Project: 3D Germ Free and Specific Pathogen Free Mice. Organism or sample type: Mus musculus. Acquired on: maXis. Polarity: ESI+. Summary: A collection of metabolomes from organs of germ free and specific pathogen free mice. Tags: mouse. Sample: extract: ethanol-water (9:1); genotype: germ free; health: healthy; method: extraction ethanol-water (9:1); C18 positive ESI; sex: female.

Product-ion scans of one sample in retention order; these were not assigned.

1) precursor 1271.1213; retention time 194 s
* 106.0757  11
* 106.0810  16
* 162.0313  9
* 174.0529  13
* 191.0795  13
* 192.0421  11
* 276.3009  11
* 349.8414  11
* 350.1177  100
* 350.1576  19
* 351.1211  26
* 352.1131  20
* 372.1009  24
* 404.3775  15
* 921.9956  12
* 1079.3699  12
* 1119.9675  11
* 1172.2396  9

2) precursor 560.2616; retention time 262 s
* 169.0954  8
* 214.9425  10
* 215.1320  8
* 216.1186  9
* 233.0693  10
* 281.1428  8
* 336.9603  9
* 364.1846  11
* 373.1078  8
* 389.1773  10
* 401.0068  8
* 409.3253  9
* 427.0559  8
* 437.9863  8
* 509.2103  10
* 525.2665  9
* 558.2392  20
* 560.2623  100

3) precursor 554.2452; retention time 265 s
* 129.1002  16
* 134.9978  16
* 149.0049  15
* 197.1056  16
* 279.1600  14
* 300.0697  14
* 353.1025  14
* 370.0924  14
* 371.9954  22
* 380.0554  14
* 485.6836  19
* 501.2353  18
* 536.2334  75
* 537.2380  31
* 538.2706  20
* 545.2361  15
* 552.1974  15
* 554.2498  100

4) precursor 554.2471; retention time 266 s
* 147.1182  7
* 241.1929  8
* 247.0507  8
* 258.0880  7
* 288.1288  7
* 346.7957  7
* 404.3817  8
* 493.7245  7
* 502.2370  10
* 506.2141  8
* 518.2218  12
* 535.1964  7
* 536.2338  46
* 536.3006  9
* 537.2390  11
* 538.2352  9
* 538.2722  8
* 554.2452  100

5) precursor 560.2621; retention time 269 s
* 113.0649  13
* 136.0763  15
* 140.0610  11
* 177.1165  13
* 261.9089  10
* 312.9668  11
* 330.9090  13
* 343.1851  14
* 350.9843  10
* 373.9305  10
* 379.0952  12
* 416.2318  11
* 454.7643  13
* 480.2711  12
* 499.1816  14
* 557.9817  10
* 558.2468  18
* 560.2610  100

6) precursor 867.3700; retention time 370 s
* 118.9696  6
* 168.1019  7
* 193.0771  7
* 226.9827  6
* 324.1887  6
* 440.2195  7
* 448.4153  6
* 453.1671  100
* 454.1709  33
* 455.1751  29
* 456.1643  6
* 654.3841  6
* 661.0318  6
* 675.1096  7
* 776.1282  8
* 812.5192  6
* 847.0516  7
* 848.9850  6

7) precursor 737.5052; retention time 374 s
* 112.9909  14
* 136.9264  13
* 175.1510  14
* 260.1297  14
* 306.8533  11
* 321.2818  14
* 342.1915  18
* 437.1911  27
* 438.2073  15
* 452.3470  11
* 476.7577  14
* 545.0971  13
* 595.0043  13
* 599.0162  12
* 606.0279  12
* 675.0579  12
* 683.3228  15
* 737.5024  100

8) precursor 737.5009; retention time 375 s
* 161.0084  11
* 178.9227  9
* 184.0735  16
* 224.0216  8
* 241.1626  8
* 281.0432  12
* 307.2192  9
* 311.1654  9
* 344.8037  9
* 403.1479  8
* 437.1976  9
* 461.0129  9
* 523.9394  9
* 613.0264  10
* 667.4000  11
* 690.1398  10
* 719.2349  10
* 737.5025  100

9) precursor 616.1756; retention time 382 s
* 110.0749  7
* 184.0668  8
* 313.1143  6
* 324.9728  7
* 381.1645  6
* 427.1507  6
* 434.7393  6
* 469.2092  6
* 475.7596  6
* 481.7924  6
* 504.8510  6
* 506.7107  6
* 555.1611  9
* 555.1914  6
* 557.1623  35
* 558.1662  12
* 573.0606  7
* 616.1732  100

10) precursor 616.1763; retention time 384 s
* 119.0193  5
* 399.1580  5
* 498.1494  7
* 499.1411  4
* 544.1920  4
* 547.3079  4
* 555.1664  6
* 557.1611  52
* 557.2308  4
* 558.1671  19
* 558.2272  5
* 559.1642  9
* 560.1666  4
* 581.0156  5
* 606.4824  5
* 613.3281  5
* 614.1803  15
* 616.1774  100

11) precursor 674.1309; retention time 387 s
* 96.9108  14
* 115.9771  14
* 134.1010  15
* 184.0778  13
* 204.0707  14
* 325.1667  15
* 343.1411  14
* 521.1358  24
* 522.1462  15
* 540.2907  13
* 594.1698  26
* 610.1507  13
* 612.1754  13
* 615.1788  12
* 616.1743  100
* 617.1877  39
* 618.1771  19
* 656.1718  33

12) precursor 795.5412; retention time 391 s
* 99.9856  12
* 184.0049  13
* 184.0724  13
* 234.1725  10
* 235.1012  13
* 246.0272  15
* 334.9023  12
* 337.6982  11
* 386.2423  13
* 420.5173  11
* 421.2636  13
* 513.1255  11
* 555.9036  16
* 616.1797  11
* 689.9727  13
* 692.9783  11
* 758.0867  14
* 795.5463  100

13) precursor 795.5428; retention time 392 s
* 135.1042  9
* 184.0731  8
* 233.1698  8
* 257.0005  8
* 273.0891  9
* 291.1430  9
* 441.2419  8
* 500.2570  8
* 521.2128  8
* 562.7390  8
* 616.3923  8
* 623.0481  8
* 638.1429  8
* 717.0027  8
* 718.1210  8
* 730.9786  10
* 777.6630  8
* 795.5458  100

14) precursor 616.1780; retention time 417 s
* 103.0417  7
* 271.9798  5
* 315.1367  5
* 331.2308  4
* 387.2116  4
* 450.9697  4
* 498.1605  5
* 529.2762  4
* 534.5025  5
* 557.1641  32
* 558.1646  19
* 558.2281  7
* 559.1735  6
* 561.0660  4
* 563.4888  4
* 614.1799  7
* 614.2534  4
* 616.1789  100

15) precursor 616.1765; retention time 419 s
* 249.1046  3
* 287.1509  5
* 367.9997  4
* 371.1682  3
* 375.2036  5
* 384.1820  4
* 414.4166  5
* 437.0469  4
* 486.8232  4
* 498.1408  4
* 544.1440  4
* 557.1629  41
* 557.5024  3
* 558.1641  14
* 565.2501  5
* 593.3614  4
* 614.1797  10
* 616.1782  100

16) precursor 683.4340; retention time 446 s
* 89.0628  17
* 164.9389  12
* 173.0551  14
* 184.0706  18
* 186.0813  12
* 231.1009  15
* 316.9881  12
* 359.2245  12
* 376.3748  15
* 397.2301  13
* 400.1911  13
* 424.9142  14
* 436.8595  12
* 472.8154  20
* 518.3251  12
* 655.8485  12
* 669.0432  16
* 683.4345  100

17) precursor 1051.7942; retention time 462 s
* 321.2281  7
* 393.3099  7
* 409.1364  9
* 508.6814  7
* 537.3927  100
* 537.4752  9
* 537.5489  12
* 538.4005  50
* 540.4077  9
* 712.0659  7
* 715.2521  7
* 742.1562  7
* 745.3601  11
* 752.1812  7
* 770.4838  7
* 837.3479  7
* 878.4682  7
* 1017.3065  7

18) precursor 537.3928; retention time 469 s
* 88.0396  8
* 145.0136  8
* 256.1340  7
* 311.1263  12
* 321.2395  10
* 324.2705  8
* 340.4099  9
* 344.9877  10
* 355.2270  11
* 369.2054  19
* 388.2641  9
* 391.2033  9
* 407.7903  7
* 423.6981  9
* 441.8428  15
* 453.2727  8
* 535.3202  10
* 537.3921  100

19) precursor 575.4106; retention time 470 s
* 141.1616  9
* 156.9503  12
* 164.9134  11
* 236.8781  9
* 251.0345  9
* 263.1518  14
* 297.2387  10
* 314.9951  11
* 331.0387  9
* 336.9420  8
* 355.2458  13
* 363.2065  10
* 428.0218  11
* 436.0165  15
* 449.7458  9
* 528.5989  9
* 573.5742  9
* 575.4111  100

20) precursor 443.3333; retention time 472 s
* 91.0551  20
* 109.1053  15
* 123.0895  14
* 142.9482  11
* 176.0177  11
* 188.8223  10
* 203.0582  12
* 207.1033  13
* 251.1641  11
* 258.1395  11
* 261.2596  10
* 297.2393  11
* 321.1715  11
* 345.3133  12
* 377.3402  12
* 385.1571  11
* 400.2316  12
* 443.3342  100

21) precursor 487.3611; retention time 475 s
* 116.0733  12
* 164.9365  7
* 184.9768  12
* 186.9095  8
* 211.1014  6
* 217.0842  7
* 255.2062  8
* 297.2150  8
* 327.1876  8
* 339.1388  7
* 359.2588  8
* 389.2600  6
* 427.2083  10
* 431.3021  6
* 442.3406  6
* 449.3669  9
* 485.2632  7
* 487.3596  100

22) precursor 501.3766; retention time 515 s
* 137.1359  15
* 161.1397  11
* 170.9751  13
* 197.9468  15
* 209.0733  14
* 264.2661  13
* 268.0669  14
* 275.1199  11
* 286.8954  12
* 311.1411  13
* 313.1957  18
* 361.0625  12
* 371.8656  13
* 381.2155  13
* 439.3487  15
* 443.2447  11
* 499.2798  15
* 501.3781  100

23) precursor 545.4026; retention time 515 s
* 90.9792  10
* 125.0602  13
* 184.8825  12
* 206.0520  12
* 224.0813  13
* 236.1358  14
* 242.2815  10
* 274.2962  12
* 284.2282  11
* 322.0058  12
* 333.2457  10
* 343.2185  11
* 362.1588  11
* 367.3599  11
* 403.2719  12
* 429.3110  12
* 529.3271  12
* 545.4064  100

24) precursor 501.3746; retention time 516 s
* 135.0788  7
* 147.8570  8
* 177.0927  7
* 182.7989  5
* 211.1304  8
* 216.0663  10
* 229.1110  7
* 262.0183  5
* 281.1065  6
* 348.7867  7
* 362.9116  7
* 415.2874  7
* 425.1075  6
* 448.4110  11
* 455.2349  7
* 457.3113  8
* 499.3503  8
* 501.3770  100

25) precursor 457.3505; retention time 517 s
* 164.9315  7
* 183.0624  8
* 204.1700  8
* 212.0644  7
* 275.2251  6
* 282.1573  9
* 285.1940  7
* 297.1843  7
* 327.2956  8
* 336.2167  8
* 343.2208  12
* 359.9639  6
* 372.1643  10
* 405.1979  8
* 411.2851  8
* 417.2991  6
* 454.4803  8
* 457.3501  100

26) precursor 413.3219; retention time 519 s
* 81.0267  8
* 113.1007  9
* 123.0806  10
* 126.9634  9
* 187.0671  8
* 211.1447  7
* 242.2841  7
* 310.2715  7
* 313.1177  8
* 333.3104  8
* 335.2949  8
* 336.1472  9
* 350.2953  9
* 354.1864  11
* 371.1714  13
* 393.2349  8
* 411.2823  6
* 413.3223  100

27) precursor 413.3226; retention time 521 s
* 97.0966  11
* 116.9723  11
* 124.9955  7
* 127.0731  10
* 141.0530  8
* 153.0870  11
* 199.1451  11
* 205.1024  9
* 225.0906  9
* 239.1290  10
* 261.2205  11
* 320.1351  7
* 337.1974  10
* 375.1648  10
* 377.1618  7
* 411.3102  10
* 411.4836  9
* 413.3255  100

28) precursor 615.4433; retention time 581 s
* 157.8009  12
* 184.8849  13
* 235.1956  14
* 239.1324  12
* 249.1957  17
* 259.0439  11
* 263.1327  12
* 290.9022  16
* 305.2466  12
* 413.3290  11
* 433.6998  11
* 449.2026  12
* 474.9926  12
* 475.2743  11
* 499.2436  13
* 587.5604  12
* 613.5134  12
* 615.4427  100

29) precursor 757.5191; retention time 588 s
* 117.0957  13
* 184.0737  100
* 186.1229  25
* 187.1273  13
* 215.1462  14
* 229.1489  15
* 233.1713  20
* 273.1872  20
* 291.2108  14
* 302.7102  13
* 313.2029  14
* 331.2226  12
* 363.2852  14
* 389.2556  13
* 566.2961  14
* 740.5070  19
* 755.4344  13
* 757.5208  51

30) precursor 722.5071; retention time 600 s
* 147.1279  4
* 405.7902  4
* 439.1960  4
* 495.2650  8
* 496.2988  4
* 551.3248  15
* 552.3292  7
* 607.3871  13
* 608.3877  10
* 609.0018  4
* 663.4529  23
* 664.4576  13
* 685.4340  100
* 685.7325  4
* 686.4394  11
* 715.8161  4

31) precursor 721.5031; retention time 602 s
* 87.0449  11
* 136.9098  14
* 165.0537  11
* 184.0741  14
* 233.1693  12
* 295.1449  11
* 389.2595  11
* 475.4426  12
* 495.2621  33
* 496.4353  11
* 551.3287  49
* 552.3337  29
* 607.3893  40
* 608.3982  29
* 663.4499  74
* 663.5399  14
* 664.4594  17
* 685.4313  100

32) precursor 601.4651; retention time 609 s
* 111.0804  12
* 192.0343  10
* 207.0258  16
* 208.9064  12
* 231.1011  10
* 283.1746  10
* 283.8492  11
* 284.8163  12
* 291.0004  11
* 329.1537  11
* 357.0129  11
* 359.1420  14
* 377.3205  12
* 398.3683  10
* 464.1978  11
* 551.6417  12
* 557.4603  10
* 601.4648  100

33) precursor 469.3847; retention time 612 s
* 101.0697  13
* 137.1310  12
* 175.1483  18
* 177.1322  16
* 182.8902  11
* 212.1251  12
* 249.1141  12
* 282.2874  13
* 283.1129  15
* 286.8175  12
* 299.3023  12
* 342.2061  15
* 379.3001  15
* 387.2271  12
* 418.3675  11
* 436.0999  12
* 467.3080  21
* 469.3832  100

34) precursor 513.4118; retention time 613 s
* 97.0966  10
* 135.0000  11
* 137.1356  10
* 205.1935  9
* 232.0689  11
* 238.1679  9
* 257.0862  9
* 290.8273  10
* 309.2044  14
* 330.1424  10
* 336.8060  11
* 343.2288  9
* 363.0361  9
* 473.3214  9
* 510.3503  11
* 510.8354  10
* 511.3890  13
* 513.4128  100

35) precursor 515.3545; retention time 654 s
* 131.0067  14
* 148.9782  20
* 170.9618  11
* 176.0703  11
* 181.9585  13
* 185.9026  12
* 189.0872  14
* 227.1983  11
* 241.0451  13
* 250.1599  12
* 280.2604  12
* 300.7897  12
* 349.2656  15
* 359.1759  12
* 364.7617  12
* 471.4305  15
* 513.4092  21
* 515.3555  100

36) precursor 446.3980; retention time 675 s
* 108.0861  58
* 133.0832  55
* 175.9518  55
* 180.7808  55
* 199.0698  58
* 233.1092  57
* 252.9156  62
* 253.1781  61
* 280.9833  61
* 283.2571  60
* 299.1611  100
* 304.1365  82
* 369.2978  65
* 399.2384  73
* 400.2317  63
* 401.3021  80
* 410.1428  62
* 443.3868  57

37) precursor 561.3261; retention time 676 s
* 107.9644  12
* 150.9797  11
* 152.9670  13
* 153.1121  12
* 159.0422  13
* 238.1534  11
* 242.1271  13
* 253.2164  10
* 258.9933  11
* 326.8793  12
* 357.1464  13
* 469.3138  11
* 515.3146  19
* 559.1573  13
* 559.3795  35
* 559.4563  15
* 559.5198  83
* 561.3193  100

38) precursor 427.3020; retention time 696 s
* 90.9783  14
* 111.1149  13
* 118.0844  15
* 132.9937  13
* 158.9607  23
* 186.9910  13
* 203.0580  16
* 218.1252  15
* 343.1510  17
* 368.1828  14
* 371.1700  25
* 371.2520  15
* 372.1603  25
* 389.2953  14
* 409.3980  16
* 425.1483  15
* 425.2856  13
* 427.3054  100

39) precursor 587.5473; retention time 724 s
* 130.1596  17
* 196.2388  19
* 216.9272  15
* 218.9232  17
* 226.8212  16
* 296.0341  16
* 302.1430  18
* 347.2591  15
* 350.2400  17
* 361.2664  14
* 383.2246  15
* 385.9182  14
* 450.9953  15
* 452.8209  16
* 461.4100  21
* 551.2081  16
* 585.4804  28
* 587.5463  100

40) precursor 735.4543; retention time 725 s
* 90.9773  14
* 93.9611  12
* 107.9663  13
* 203.9600  12
* 226.9529  24
* 233.1729  12
* 274.9253  14
* 291.0211  12
* 343.1300  11
* 371.1605  40
* 403.1839  14
* 424.8946  13
* 480.7594  12
* 481.0515  13
* 607.4482  11
* 619.9808  12
* 733.1949  12
* 735.4457  100

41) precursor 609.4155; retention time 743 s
* 121.0451  14
* 177.0136  13
* 200.1260  16
* 232.8941  14
* 275.0905  16
* 282.3160  59
* 379.8316  15
* 385.2357  17
* 396.9700  13
* 417.2309  13
* 421.0033  14
* 520.6065  22
* 538.5935  14
* 566.5723  15
* 567.0204  13
* 590.3549  13
* 607.5519  15
* 609.4149  100

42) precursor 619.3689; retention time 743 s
* 163.0024  21
* 206.8891  14
* 218.9185  18
* 232.8941  16
* 233.0791  12
* 235.0257  15
* 254.2832  16
* 282.3165  23
* 291.0113  13
* 291.2231  14
* 303.1567  13
* 363.1358  14
* 421.1501  17
* 554.3683  17
* 573.4381  14
* 573.4857  13
* 617.4584  19
* 619.3669  100

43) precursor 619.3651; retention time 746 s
* 122.9835  14
* 162.0541  13
* 193.0437  14
* 195.1374  13
* 216.9201  16
* 230.9257  12
* 255.2325  14
* 268.3040  12
* 282.3140  16
* 287.1609  14
* 339.1862  13
* 345.2279  13
* 446.0775  13
* 497.0338  14
* 534.4286  14
* 617.3816  13
* 617.5161  22
* 619.3665  100

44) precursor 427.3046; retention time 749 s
* 90.9774  16
* 111.1203  23
* 116.9747  18
* 135.0235  18
* 159.0697  18
* 175.0329  16
* 184.8840  16
* 245.0525  16
* 255.1494  16
* 311.0780  18
* 311.3045  18
* 324.3307  20
* 342.9977  17
* 357.1600  19
* 359.2255  20
* 360.1340  19
* 385.3095  16
* 427.3010  100

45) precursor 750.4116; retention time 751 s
* 177.0432  16
* 200.1266  14
* 218.0881  11
* 248.9899  11
* 256.8742  11
* 256.9124  12
* 295.1810  13
* 325.1286  12
* 333.9332  12
* 379.1550  12
* 396.1516  11
* 607.5634  13
* 709.3828  100
* 710.3853  80
* 711.3828  66
* 712.3898  22
* 747.4788  15
* 750.4144  11

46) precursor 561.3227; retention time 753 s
* 147.0075  19
* 156.9930  17
* 224.2003  16
* 235.0130  18
* 259.1306  16
* 311.1831  15
* 359.1613  16
* 359.2103  18
* 408.7753  17
* 436.1338  17
* 438.3076  17
* 458.2856  26
* 484.7078  19
* 515.3160  23
* 559.2977  20
* 559.3810  51
* 559.5120  78
* 561.3260  100

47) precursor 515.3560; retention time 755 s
* 123.1161  12
* 140.9047  12
* 148.9815  13
* 205.0389  15
* 213.0733  14
* 242.8451  12
* 243.9491  13
* 263.8269  12
* 283.0868  14
* 283.2691  13
* 287.1447  12
* 291.1163  14
* 312.9356  13
* 350.2812  18
* 387.2592  12
* 411.2657  20
* 513.3995  23
* 515.3557  100

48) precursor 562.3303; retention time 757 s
* 80.9481  35
* 133.9860  37
* 175.9519  32
* 206.8961  34
* 209.1854  32
* 213.0163  34
* 233.1123  33
* 282.2799  36
* 288.9462  30
* 357.1487  28
* 371.1583  42
* 497.1740  29
* 559.3801  97
* 559.4308  43
* 559.5091  100
* 560.3448  31
* 560.3763  41
* 560.5250  75

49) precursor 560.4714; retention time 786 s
* 130.0986  69
* 148.9811  51
* 158.9650  58
* 201.1652  51
* 282.2749  71
* 324.0750  62
* 332.4085  84
* 341.2039  71
* 372.2112  52
* 391.3032  62
* 451.3002  66
* 462.1798  58
* 473.2280  53
* 513.3339  67
* 513.3699  59
* 515.3255  100
* 517.4722  57
* 541.2856  55

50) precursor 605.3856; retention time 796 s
* 140.0684  15
* 173.0794  12
* 218.9281  13
* 224.0519  11
* 226.9624  11
* 242.9290  11
* 246.8266  12
* 263.9144  15
* 276.9335  15
* 282.3184  18
* 341.1364  14
* 472.7914  13
* 518.5400  15
* 537.3969  100
* 538.4067  20
* 539.3995  35
* 543.2994  11
* 601.9113  13
